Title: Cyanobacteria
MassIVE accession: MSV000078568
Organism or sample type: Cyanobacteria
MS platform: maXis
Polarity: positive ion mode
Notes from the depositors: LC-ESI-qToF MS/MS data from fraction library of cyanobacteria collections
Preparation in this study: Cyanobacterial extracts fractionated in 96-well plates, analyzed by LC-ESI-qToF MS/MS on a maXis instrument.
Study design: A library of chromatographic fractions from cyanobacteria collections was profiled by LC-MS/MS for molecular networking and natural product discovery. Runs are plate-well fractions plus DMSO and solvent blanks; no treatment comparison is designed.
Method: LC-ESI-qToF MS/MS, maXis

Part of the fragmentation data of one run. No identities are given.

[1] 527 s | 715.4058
strong (>30%): 158.964 211.102 226.944 231.158 243.083 367.315 497.304 498.316 553.428 574.376

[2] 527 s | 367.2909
strong (>30%): 172.132 219.015 234.163 239.153 240.086 301.215 313.275 326.266 336.261 350.197

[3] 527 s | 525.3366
strong (>30%): 522.596 523.604
medium (5-30%): 182.035 201.005 225.083 271.325 395.728 426.166 490.319 497.767

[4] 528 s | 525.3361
strong (>30%): 522.597 523.604
medium (5-30%): 185.894 194.139 220.939 251.163 267.165 367.202 392.252 523.373

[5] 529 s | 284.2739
strong (>30%): 95.085 111.082 139.114 147.117 239.190 241.126 242.257 243.981 268.300 282.280

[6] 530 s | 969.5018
strong (>30%): 319.100 347.092 363.087 463.135 547.238 659.362 731.383 745.403 951.560 952.568

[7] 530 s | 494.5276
strong (>30%): 288.919 296.100 297.102 303.159 356.179 395.692 401.213 424.218 444.234 445.229

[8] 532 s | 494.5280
strong (>30%): 135.116 226.958 315.198 329.148 356.680 424.217 424.720 449.250 449.759 450.244

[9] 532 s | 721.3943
strong (>30%): 465.205 497.305 498.304 513.197
medium (5-30%): 95.103 132.089 158.967 220.940 239.178 264.126

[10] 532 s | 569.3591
strong (>30%): 159.083 226.953 232.176 292.129 329.177 411.228 451.250 466.539 491.320 533.338

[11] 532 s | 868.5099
strong (>30%): 291.194 309.208 313.275 314.272 351.161 547.430 548.433 628.475 709.491 853.479

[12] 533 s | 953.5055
strong (>30%): 200.168 313.280 659.357 697.326 951.571
medium (5-30%): 226.952 613.216 669.214 843.479 909.728

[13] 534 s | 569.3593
strong (>30%): 135.123 226.952 314.273 362.928 474.290 501.597 565.817
medium (5-30%): 277.111 286.241 407.235

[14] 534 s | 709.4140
strong (>30%): 175.153 178.139 236.178 313.274 331.289 367.311 453.207 547.444 705.431 706.502

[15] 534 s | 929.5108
strong (>30%): 313.272 547.436
medium (5-30%): 111.047 239.237 269.179 314.279 507.408 587.468 588.464 749.514

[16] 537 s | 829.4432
strong (>30%): 519.289 520.296 591.315 783.469 825.554 826.552 827.558
medium (5-30%): 373.109 701.414 813.480

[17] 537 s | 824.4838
strong (>30%): 226.951 371.175 373.110 497.307 498.321 777.469 821.508 822.505
medium (5-30%): 301.093 387.126

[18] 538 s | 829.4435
strong (>30%): 313.268 371.172 519.291 703.402 743.431 783.464 784.469 825.542 826.549 827.546

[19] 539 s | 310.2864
strong (>30%): 109.103 114.090 123.115 156.136 191.183 198.178 226.215 275.271 293.283 294.285

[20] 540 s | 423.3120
strong (>30%): 181.080 209.103 233.108 243.093 260.247 273.101 360.689 386.183 421.236 421.302

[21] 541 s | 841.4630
strong (>30%): 226.952 497.312 498.309 566.891 611.383 669.414 681.417 682.430 695.429 839.511

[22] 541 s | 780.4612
strong (>30%): 200.170 420.839 471.283 495.287 553.309 570.335 613.418 619.471 750.568 777.471

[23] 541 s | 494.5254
strong (>30%): 158.965 205.088 226.955 257.047 270.310 288.921 293.169 368.302 381.297 444.235

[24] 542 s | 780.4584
strong (>30%): 185.043 301.090 349.237 373.110 457.202 469.275 541.304 612.389 644.365 761.481

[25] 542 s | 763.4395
strong (>30%): 107.088 288.927 313.265 372.169 424.922 469.278 583.386 718.092
medium (5-30%): 243.090 249.111

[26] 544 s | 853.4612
strong (>30%): 589.409 807.483 808.493
medium (5-30%): 289.173 437.215 675.444 691.433 707.425 809.498 851.541

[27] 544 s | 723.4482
strong (>30%): 285.242 561.451 562.452 721.484
medium (5-30%): 259.204 260.205 333.243 560.437 703.470 719.484

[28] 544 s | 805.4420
strong (>30%): 497.307 498.318 509.224 578.299 591.321 605.342 661.402 662.405 679.403 803.493

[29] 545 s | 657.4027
strong (>30%): 129.049 201.166 285.242 301.232 324.292 332.173 415.845 593.339 616.986 637.420

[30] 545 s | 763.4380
strong (>30%): 469.279 470.280 535.286
medium (5-30%): 288.924 313.271 317.217 536.287 561.415 601.443 761.497

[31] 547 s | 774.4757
strong (>30%): 285.243 469.277 541.296 651.405 693.415 733.449 761.484
medium (5-30%): 301.087 371.165 583.340

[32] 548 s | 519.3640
strong (>30%): 118.098 285.244 286.241 291.195 348.185 504.427 517.348
medium (5-30%): 142.940 159.113 208.057

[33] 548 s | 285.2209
strong (>30%): 85.094 117.964 123.118 139.944 155.177 174.206 202.792 229.221 242.185 268.297

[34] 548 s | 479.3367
strong (>30%): 109.101 171.004 221.108 343.234 378.228 396.212 397.300 446.247 476.332 477.309

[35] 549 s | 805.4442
strong (>30%): 425.179 703.402 704.408
medium (5-30%): 286.255 313.270 337.175 497.311 703.309 705.426 803.495

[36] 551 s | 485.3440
strong (>30%): 139.112 171.030 229.146 293.137 328.142 385.230 395.282 420.313 476.795 482.560

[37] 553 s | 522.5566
strong (>30%): 211.079 249.193 267.113 269.104 360.727 480.508 499.011 511.936 519.323 520.567

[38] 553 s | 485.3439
strong (>30%): 151.070 351.165 405.807 424.894 426.216 428.256 444.273 482.307 482.546 485.340

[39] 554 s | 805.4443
strong (>30%): 315.104 385.185 483.230 497.310 567.305 568.319 637.384 667.401 787.495 803.475

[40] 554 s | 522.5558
strong (>30%): 137.061 201.084 252.875 279.162 324.213 389.860 397.317 478.738 509.273 520.335

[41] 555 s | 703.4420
strong (>30%): 226.952 362.930 430.914 701.426
medium (5-30%): 87.933 111.116 374.283 385.734 498.919 634.943

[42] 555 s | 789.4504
strong (>30%): 195.069 226.954 285.071 377.180 495.288 519.278 535.288 566.294 638.815 787.500

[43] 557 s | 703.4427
strong (>30%): 131.082 226.955 383.240 412.241 412.758 430.914 499.317 546.445 567.260 699.480

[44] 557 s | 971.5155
strong (>30%): 158.973 226.951 347.100 363.084 535.163 659.358 883.496 884.505
medium (5-30%): 94.948 663.437

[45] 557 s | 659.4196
strong (>30%): 140.913 286.241 375.200 657.450
medium (5-30%): 311.032 317.172 375.304 435.234 485.295 657.391

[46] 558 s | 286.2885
strong (>30%): 144.175 147.832 155.070 160.133 196.773 267.282 284.255 284.293 284.329

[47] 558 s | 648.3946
strong (>30%): 263.202 268.308 297.191 303.197 475.309 537.343 585.291 610.292 611.266 645.398

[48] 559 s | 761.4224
strong (>30%): 315.199 469.276 470.280 603.456
medium (5-30%): 133.072 219.175 313.271 316.204 350.855 533.274

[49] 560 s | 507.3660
strong (>30%): 167.081 235.096 248.144 315.922 330.995 363.065 429.351 438.199 465.473 505.383

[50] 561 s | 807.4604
strong (>30%): 497.309 805.504
medium (5-30%): 333.202 495.291 680.412 719.432 720.442 759.463 760.466 787.499

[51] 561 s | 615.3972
strong (>30%): 133.063 133.983 525.745 547.124 548.857 549.351 581.159 612.373 612.518 613.425

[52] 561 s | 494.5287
strong (>30%): 226.961 243.155 288.926 323.186 324.120 334.978 335.181 343.167 395.273 492.541

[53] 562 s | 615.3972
strong (>30%): 121.099 331.170 347.186 397.210 404.420 429.409 492.370 513.278 605.107 613.436

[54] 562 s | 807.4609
strong (>30%): 497.309 805.504
medium (5-30%): 333.205 495.290 498.317 551.281 567.314 677.420 679.394 719.436

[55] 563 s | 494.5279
strong (>30%): 226.954 283.119 288.914 293.211 323.175 338.194 393.258 440.259 444.725 492.550

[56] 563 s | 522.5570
strong (>30%): 152.030 184.900 239.103 270.310 271.292 311.296 377.203 467.442 520.428 520.577

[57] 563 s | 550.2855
strong (>30%): 365.208 366.212 397.198 428.312 464.287
medium (5-30%): 330.239 334.188 367.208 399.200 465.285

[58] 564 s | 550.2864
strong (>30%): 365.208 366.211 367.204 464.287
medium (5-30%): 397.200 400.199 428.311 429.318 465.297 466.295

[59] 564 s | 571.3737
strong (>30%): 208.769 230.941 283.116 287.087 287.148 523.116 540.854 546.990 569.361 569.407

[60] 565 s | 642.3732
strong (>30%): 285.256 288.924 343.658 566.829 571.101 608.176 639.416 639.950 640.358 640.454
